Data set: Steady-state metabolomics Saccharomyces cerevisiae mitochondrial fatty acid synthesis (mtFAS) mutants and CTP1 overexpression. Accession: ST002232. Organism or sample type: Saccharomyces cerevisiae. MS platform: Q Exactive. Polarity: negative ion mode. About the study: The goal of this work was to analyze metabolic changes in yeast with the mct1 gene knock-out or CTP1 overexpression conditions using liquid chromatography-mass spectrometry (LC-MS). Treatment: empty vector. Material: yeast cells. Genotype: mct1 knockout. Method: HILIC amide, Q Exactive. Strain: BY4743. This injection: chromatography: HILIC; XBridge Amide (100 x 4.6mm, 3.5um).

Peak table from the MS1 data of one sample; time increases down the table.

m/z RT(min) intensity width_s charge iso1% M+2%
98.025 1.08 3.6e6 4 - - -
115.921 1.08 3.0e6 1 1 11 -
161.914 1.08 2.8e6 2 - - -
125.929 1.08 1.9e6 2 - - -
99.926 1.08 1.3e6 2 - - -
132.031 1.08 1.3e6 1 - - -
82.030 1.09 3.4e6 1 - - -
162.894 1.09 2.4e6 1 - - -
98.956 1.09 2.1e6 2 - - -
128.036 1.09 1.9e6 4 - - -
165.935 1.09 1.3e6 4 - - -
196.885 1.09 9.6e6 1 - - -
136.892 1.09 9.6e6 2 - - -
260.839 1.09 4.7e6 1 - - -
261.835 1.09 3.5e6 1 - - -
135.895 1.09 3.4e6 2 - - -
283.264 1.09 3.3e6 2 1 20 -
255.233 1.09 2.4e6 2 1 13 -
257.845 1.09 2.0e6 1 - - -
216.854 1.09 2.0e6 1 - - -
180.883 1.09 1.7e6 1 - - -
132.900 1.09 1.5e6 1 - - -
194.927 1.09 1.5e6 1 - - -
232.883 1.09 1.5e6 2 - - -
158.939 1.09 1.4e6 2 - - -
138.971 1.10 3.7e6 2 - - -
82.041 1.10 2.7e6 2 - - -
176.998 1.10 1.9e6 2 - - -
234.820 1.11 3.1e6 1 - - -
82.041 1.12 4.6e6 2 - - -
162.067 1.13 1.1e7 3 1 8 -
142.041 1.13 9.3e6 3 - - -
133.041 1.13 9.2e6 44 - - -
121.041 1.13 7.5e6 4 - - -
115.030 1.13 6.9e6 3 - - -
174.067 1.13 6.1e6 24 - - -
147.031 1.13 5.7e6 3 - - -
141.021 1.13 4.1e6 2 - - -
117.021 1.13 4.0e6 3 - - -
117.046 1.13 3.5e6 24 - - -
97.041 1.13 2.9e6 4 - - -
131.062 1.13 2.9e6 24 - - -
154.041 1.13 2.8e6 3 - - -
129.046 1.13 2.6e6 3 - - -
121.028 1.13 2.3e6 2 - - -
129.034 1.13 2.3e6 3 - - -
118.005 1.13 2.1e6 3 - - -
94.030 1.13 1.9e6 40 - - -
124.015 1.13 1.7e6 2 - - -
102.010 1.13 1.6e6 2 - - -
128.026 1.13 1.5e6 3 - - -
187.063 1.13 1.1e7 3 - - -
160.052 1.13 1.0e7 3 1 10 -
169.052 1.13 9.6e6 3 - - -
82.030 1.13 9.4e6 2 - - -
82.041 1.13 8.5e6 3 - - -
158.073 1.13 7.4e6 34 - - -
81.046 1.13 6.1e6 5 - - -
135.057 1.13 4.5e6 35 - - -
147.057 1.13 2.8e6 25 - - -
119.049 1.13 2.7e6 3 - - -
186.067 1.13 2.3e6 13 - - -
167.036 1.13 2.3e6 3 - - -
135.945 1.13 2.1e6 3 - - -
103.031 1.13 2.0e6 3 - - -
121.056 1.13 1.8e6 2 - - -
194.047 1.13 1.5e6 2 - - -
145.041 1.13 1.5e6 3 - - -
118.045 1.13 1.4e6 2 - - -
127.052 1.13 1.3e6 37 - - -
131.041 1.15 2.1e6 3 - - -
117.929 1.15 2.0e6 13 - - -
106.045 1.17 3.0e6 2 - - -
222.078 1.18 3.8e6 25 - - -
317.127 1.18 2.2e6 1 - - -
254.105 1.18 2.1e6 2 - - -
322.142 1.18 1.6e6 2 - - -
124.015 1.20 3.2e6 2 - - -
142.016 1.20 1.8e6 3 - - -
143.036 1.20 7.5e6 36 - - -
159.031 1.20 5.9e6 7 - - -
82.041 1.20 5.8e6 2 - - -
117.021 1.20 5.2e6 3 - - -
141.021 1.20 4.8e6 3 - - -
158.036 1.20 4.7e6 41 - - -
108.021 1.20 4.0e6 2 - - -
81.046 1.20 3.9e6 1 - - -
104.026 1.20 3.6e6 40 - - -
145.016 1.20 2.7e6 2 - - -
102.010 1.20 2.3e6 3 - - -
198.042 1.20 2.0e6 5 - - -
103.018 1.20 1.6e6 2 - - -
184.071 1.20 1.5e6 12 - - -
82.030 1.21 6.7e6 4 - - -
120.061 1.21 1.5e6 5 - - -
180.078 1.21 1.5e6 25 - - -
226.073 1.22 4.2e6 39 - - -
249.089 1.22 3.8e6 22 - - -
215.094 1.22 3.1e6 6 - - -
280.131 1.22 2.4e6 3 - - -
232.084 1.22 2.4e6 6 - - -
213.098 1.22 1.6e6 4 - - -
285.110 1.22 1.6e6 3 - - -
184.052 1.22 1.5e6 9 - - -
225.078 1.22 1.4e6 10 - - -
192.078 1.22 1.3e6 22 - - -
159.056 1.22 1.3e6 6 - - -
136.892 1.22 6.1e6 1 - - -
195.068 1.23 4.2e6 37 - - -
148.063 1.23 4.2e6 5 - - -
309.121 1.23 1.9e6 2 - - -
252.089 1.23 1.9e6 4 - - -
238.093 1.23 1.5e6 9 - - -
174.087 1.23 1.4e6 18 - - -
322.142 1.23 1.4e6 3 - - -
90.013 1.23 1.6e6 3 - - -
155.037 1.24 1.0e7 33 1 10 -
119.025 1.24 7.7e6 40 - - -
190.074 1.24 4.5e6 43 - - -
144.021 1.24 3.0e6 8 - - -
132.061 1.24 3.0e6 19 - - -
129.034 1.24 2.4e6 7 - - -
140.026 1.24 1.6e6 12 - - -
183.031 1.24 1.4e6 12 - - -
82.030 1.24 5.4e6 2 - - -
200.058 1.24 4.8e6 42 - - -
130.046 1.26 4.3e6 7 - - -
106.045 1.26 2.0e6 4 - - -
114.010 1.26 1.9e6 6 - - -
106.005 1.26 1.5e6 14 - - -
197.083 1.27 4.6e6 40 1 21 -
244.084 1.27 2.3e6 4 - - -
267.111 1.27 1.9e6 1 - - -
277.095 1.27 1.8e6 3 - - -
227.094 1.27 1.7e6 6 - - -
307.106 1.27 1.5e6 4 - - -
258.099 1.27 1.5e6 8 - - -
323.137 1.27 1.5e6 7 - - -
293.116 1.27 1.4e6 3 - - -
82.041 1.28 6.3e6 2 - - -
201.078 1.28 5.9e6 39 - - -
82.030 1.28 5.4e6 2 - - -
199.063 1.28 4.4e6 44 - - -
81.046 1.28 4.2e6 7 - - -
211.063 1.28 1.7e6 12 - - -
261.089 1.28 1.4e6 9 - - -
196.063 1.29 1.0e7 36 - - -
182.047 1.29 7.9e6 33 - - -
161.047 1.29 7.8e6 43 - - -
202.073 1.29 7.5e6 45 1 11 -
170.047 1.29 6.6e6 23 - - -
212.058 1.29 3.3e6 41 - - -
250.085 1.29 2.6e6 19 - - -
226.093 1.29 1.7e6 6 - - -
221.058 1.29 1.7e6 6 - - -
134.895 1.30 7.0e6 2 - - -
82.030 1.30 6.0e6 1 - - -
237.089 1.30 9.8e6 21 - - -
255.100 1.30 4.5e6 20 - - -
201.089 1.30 4.1e6 9 - - -
203.094 1.30 3.7e6 24 - - -
214.110 1.30 3.5e6 4 - - -
240.089 1.30 3.3e6 4 - - -
267.100 1.30 3.1e6 12 - - -
280.131 1.30 2.8e6 1 - - -
265.120 1.30 2.7e6 3 - - -
291.111 1.30 2.6e6 4 - - -
176.094 1.30 2.6e6 6 - - -
279.111 1.30 2.6e6 3 - - -
199.099 1.30 2.3e6 6 - - -
296.126 1.30 2.2e6 3 - - -
268.095 1.30 2.1e6 4 - - -
292.095 1.30 1.8e6 4 - - -
306.111 1.30 1.8e6 3 - - -
224.058 1.30 1.7e6 6 - - -
265.084 1.30 1.7e6 3 - - -
318.122 1.30 1.5e6 2 - - -
288.100 1.30 1.5e6 4 - - -
330.122 1.30 1.4e6 7 - - -
244.120 1.30 1.3e6 3 - - -
242.116 1.30 1.3e6 3 - - -
185.083 1.30 1.0e7 24 - - -
212.094 1.30 9.0e6 42 - - -
252.100 1.30 7.7e6 21 - - -
239.105 1.30 7.7e6 8 1 15 -
214.073 1.30 7.1e6 47 - - -
227.105 1.30 6.6e6 3 - - -
216.089 1.30 6.2e6 41 - - -
228.089 1.30 6.2e6 28 1 12 -
188.094 1.30 6.2e6 5 - - -
224.094 1.30 5.7e6 17 - - -
223.074 1.30 5.7e6 21 - - -
266.116 1.30 5.6e6 3 - - -
251.105 1.30 5.3e6 9 1 19 -
243.100 1.30 4.6e6 10 - - -
181.052 1.30 4.5e6 22 - - -
278.116 1.30 4.4e6 3 - - -
241.084 1.30 3.9e6 40 - - -
230.105 1.30 3.9e6 13 - - -
269.115 1.30 3.7e6 3 - - -
229.084 1.30 3.7e6 21 - - -
176.083 1.30 3.6e6 26 - - -
170.072 1.30 3.6e6 24 - - -
238.085 1.30 3.6e6 11 - - -
242.105 1.30 3.4e6 2 - - -
253.121 1.30 3.4e6 3 - - -
253.084 1.30 3.4e6 4 - - -
226.110 1.30 3.3e6 3 - - -
213.078 1.30 3.3e6 24 - - -
305.127 1.30 3.3e6 1 - - -
240.100 1.30 3.2e6 12 - - -
282.111 1.30 3.1e6 3 - - -
276.100 1.30 3.1e6 7 - - -
257.116 1.30 3.1e6 3 - - -
241.121 1.30 3.0e6 3 - - -
254.116 1.30 3.0e6 3 - - -
290.116 1.30 3.0e6 7 - - -
218.105 1.30 3.0e6 18 - - -
208.063 1.30 2.7e6 22 - - -
294.111 1.30 2.7e6 3 - - -
292.131 1.30 2.5e6 1 - - -
236.094 1.30 2.5e6 4 - - -
187.099 1.30 2.5e6 4 - - -
235.074 1.30 2.4e6 9 - - -
175.099 1.30 2.4e6 2 - - -
263.105 1.30 2.4e6 1 - - -
317.127 1.30 2.4e6 1 - - -
319.142 1.30 2.2e6 1 - - -
303.111 1.30 2.2e6 1 - - -
270.111 1.30 2.2e6 3 - - -
308.126 1.30 2.1e6 1 - - -
293.127 1.30 2.1e6 3 - - -
332.137 1.30 2.0e6 1 - - -
268.131 1.30 2.0e6 1 - - -
262.084 1.30 2.0e6 3 - - -
307.142 1.30 2.0e6 2 - - -
281.115 1.30 1.9e6 3 - - -
279.100 1.30 1.9e6 1 - - -
304.131 1.30 1.9e6 3 - - -
238.110 1.30 1.9e6 3 - - -
284.126 1.30 1.9e6 1 - - -
160.088 1.30 1.9e6 12 - - -
188.083 1.30 1.9e6 4 - - -
344.137 1.30 1.7e6 1 - - -
168.057 1.30 1.7e6 4 - - -
346.153 1.30 1.7e6 2 - - -
231.089 1.30 1.7e6 7 - - -
229.121 1.30 1.6e6 2 - - -
331.142 1.30 1.6e6 5 - - -
321.121 1.30 1.6e6 2 - - -
256.095 1.30 1.6e6 3 - - -
335.137 1.30 1.5e6 2 - - -
309.121 1.30 1.5e6 6 - - -
245.115 1.30 1.5e6 4 - - -
229.073 1.30 1.5e6 4 - - -
188.047 1.30 1.4e6 12 - - -
246.099 1.30 1.4e6 3 - - -
294.147 1.30 1.4e6 7 - - -
283.131 1.30 1.4e6 3 - - -
190.110 1.30 1.4e6 3 - - -
234.078 1.30 1.4e6 4 - - -
211.099 1.30 1.4e6 4 - - -
310.142 1.30 1.3e6 1 - - -
157.060 1.30 1.3e6 4 - - -
128.013 1.33 1.3e6 5 - - -
123.057 1.34 1.1e7 45 1 5 -
93.010 1.34 9.5e6 40 - - -
82.030 1.34 7.0e6 3 - - -
82.041 1.34 6.7e6 3 - - -
131.045 1.34 3.9e6 35 - - -
135.040 1.34 1.6e6 13 - - -
92.014 1.34 1.5e6 10 - - -
95.062 1.34 1.5e6 39 - - -
174.031 1.34 1.4e6 23 - - -
82.041 1.36 6.5e6 1 - - -
107.038 1.36 3.9e6 18 - - -
79.030 1.36 3.2e6 38 - - -
134.040 1.36 1.9e6 12 - - -
95.025 1.36 7.1e6 41 - - -
110.036 1.36 6.0e6 29 - - -
119.062 1.36 5.5e6 16 - - -
106.045 1.36 3.7e6 7 - - -
125.036 1.36 3.4e6 8 - - -
146.056 1.36 3.3e6 41 - - -
111.020 1.36 3.2e6 6 - - -
143.049 1.36 1.7e6 17 - - -
114.020 1.36 1.4e6 13 - - -
158.055 1.37 3.0e6 42 - - -
131.041 1.37 2.9e6 12 - - -
135.031 1.37 3.6e6 24 - - -
133.016 1.37 2.3e6 3 - - -
101.000 1.38 1.4e6 11 - - -
91.033 1.39 2.1e6 2 - - -
77.014 1.40 2.0e6 29 - - -
188.058 1.40 5.1e6 43 - - -
81.046 1.40 5.0e6 6 - - -
328.893 1.40 3.6e6 2 - - -
215.058 1.40 1.5e6 16 - - -
174.079 1.41 6.6e6 41 - - -
191.058 1.41 2.8e6 35 - - -
219.089 1.41 1.6e6 16 - - -
163.099 1.41 1.6e6 16 - - -
190.110 1.41 1.5e6 7 - - -
318.122 1.41 1.4e6 4 - - -
165.078 1.41 2.9e6 24 - - -
228.100 1.41 1.5e6 9 - - -
189.078 1.41 8.8e6 45 - - -
281.115 1.41 2.4e6 5 - - -
176.058 1.41 2.2e6 35 - - -
217.084 1.41 1.7e6 9 - - -
331.142 1.41 1.4e6 7 - - -
164.066 1.41 1.4e6 40 - - -
310.142 1.41 1.4e6 6 - - -
256.132 1.41 1.4e6 3 - - -
256.120 1.41 1.4e6 8 - - -
81.046 1.43 4.7e6 4 - - -
137.047 1.44 1.6e6 31 - - -
151.099 1.44 2.4e6 7 - - -
122.073 1.44 2.2e6 20 - - -
180.032 1.44 1.4e6 7 - - -
239.068 1.45 7.2e6 4 - - -
119.062 1.45 5.4e6 28 - - -
307.195 1.45 3.8e6 6 1 24 -
274.098 1.45 3.5e6 1 - - -
149.083 1.45 3.2e6 6 - - -
202.110 1.45 2.5e6 8 - - -
91.033 1.45 2.2e6 3 - - -
230.040 1.45 2.1e6 4 - - -
134.895 1.45 2.1e6 3 - - -
580.331 1.45 1.4e6 2 - - -
267.153 1.46 1.5e6 5 - - -
351.221 1.46 1.3e6 7 - - -
173.047 1.46 9.1e6 42 - - -
158.047 1.46 7.3e6 41 - - -
264.100 1.46 4.6e6 5 - - -
94.041 1.46 2.5e6 41 - - -
151.063 1.46 2.2e6 39 - - -
211.082 1.46 1.5e6 12 - - -
489.277 1.46 1.5e6 7 - - -
197.066 1.46 1.4e6 5 - - -
161.083 1.47 1.0e7 44 - - -
82.030 1.47 6.3e6 4 - - -
162.079 1.47 5.9e6 8 - - -
199.074 1.47 5.5e6 38 - - -
134.073 1.47 5.3e6 41 - - -
135.068 1.47 5.1e6 20 - - -
160.063 1.47 4.5e6 37 - - -
172.052 1.47 4.2e6 37 - - -
187.074 1.47 4.0e6 42 - - -
146.047 1.47 3.2e6 24 - - -
110.073 1.47 2.7e6 10 - - -
215.105 1.47 2.6e6 3 - - -
123.068 1.47 2.5e6 1 - - -
226.085 1.47 2.3e6 7 - - -
280.095 1.47 2.3e6 2 - - -
160.071 1.47 2.1e6 36 - - -
93.046 1.47 2.0e6 39 - - -
209.058 1.47 2.0e6 6 - - -
209.083 1.47 1.8e6 3 - - -
238.073 1.47 1.8e6 3 - - -
137.083 1.47 1.8e6 9 - - -
139.052 1.47 1.7e6 19 - - -
173.058 1.47 1.7e6 3 - - -
231.100 1.47 1.7e6 8 - - -
120.061 1.47 1.6e6 30 - - -
185.058 1.47 1.4e6 3 - - -
309.174 1.47 4.0e6 4 - - -
279.163 1.47 3.6e6 4 - - -
337.205 1.48 2.5e6 4 - - -
294.182 1.48 1.9e6 4 - - -
228.043 1.48 6.3e6 4 1 13 -
323.190 1.48 1.7e6 4 - - -
397.226 1.48 1.7e6 5 - - -
381.231 1.49 1.6e6 4 - - -
82.041 1.50 7.5e6 14 - - -
82.030 1.50 5.2e6 2 - - -
204.089 1.50 4.1e6 28 - - -
119.037 1.50 2.9e6 42 - - -
162.031 1.50 2.6e6 34 - - -
197.047 1.50 2.0e6 13 - - -
179.058 1.50 1.9e6 25 - - -
179.094 1.50 1.4e6 14 - - -
353.200 1.50 2.5e6 4 - - -
298.156 1.51 2.7e6 4 - - -
81.046 1.52 4.0e6 6 - - -
279.127 1.52 1.7e6 6 - - -
323.168 1.52 1.5e6 6 - - -
134.895 1.53 4.6e6 2 - - -
82.030 1.53 5.6e6 3 - - -
653.302 1.54 9.5e6 6 1 46 -
263.105 1.55 2.3e6 1 - - -
292.132 1.55 2.0e6 2 - - -
303.111 1.55 1.6e6 3 - - -
186.086 1.55 1.5e6 3 - - -
241.121 1.55 3.1e6 2 - - -
281.143 1.55 2.2e6 4 - - -
697.222 1.58 1.4e6 5 - - -
126.905 1.58 7.6e6 3 - - -
134.895 1.58 4.9e6 2 - - -
251.148 1.58 4.2e6 2 - - -
